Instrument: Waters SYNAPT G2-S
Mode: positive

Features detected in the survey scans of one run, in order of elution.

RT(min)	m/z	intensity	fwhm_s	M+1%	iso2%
7.70	151.111	2.2e3	45	-	-
7.70	163.111	2.2e3	40	-	-
7.70	195.116	2.2e3	30	-	-
7.70	317.622	2.2e3	28	-	-
7.70	213.163	2.2e3	36	-	-
7.70	163.148	2.1e3	30	-	-
7.70	349.236	2.1e3	19	-	-
7.70	317.741	2.0e3	10	-	-
7.70	675.381	2.0e3	26	-	-
7.70	224.119	2.0e3	24	-	-
7.70	177.164	2.0e3	36	-	-
7.70	109.065	1.9e3	36	-	-
7.70	1157.560	1.9e3	16	-	-
7.70	843.326	1.9e3	28	-	-
7.70	225.163	1.9e3	30	-	-
7.70	151.075	1.8e3	19	-	-
7.70	317.911	1.7e3	15	-	-
7.70	375.553	1.6e3	12	-	-
7.70	794.271	1.5e3	9	-	-
7.70	247.132	1.5e3	14	-	-
7.70	416.146	1.4e3	19	-	-
7.73	375.454	2.8e3	23	-	-
7.73	373.709	2.3e3	47	-	-
7.73	805.266	2.2e3	19	-	-
7.73	725.395	2.0e3	21	-	-
7.73	335.875	2.0e3	11	-	-
7.73	107.085	1.7e3	21	-	-
7.73	381.222	1.5e3	11	-	-
7.76	418.145	1.7e3	15	-	-
7.76	840.282	1.5e3	11	-	-
7.81	709.370	2.5e3	32	-	-
7.81	263.035	1.8e3	56	-	-
7.81	359.180	1.7e3	73	-	-
7.81	489.064	1.7e3	45	-	-
7.84	193.158	2.3e3	29	-	-
7.84	170.094	2.2e3	70	-	-
7.84	719.324	2.1e3	11	-	-
7.84	397.642	2.0e3	8	-	-
7.84	292.038	1.9e3	53	-	-
7.84	506.071	1.4e3	16	-	-
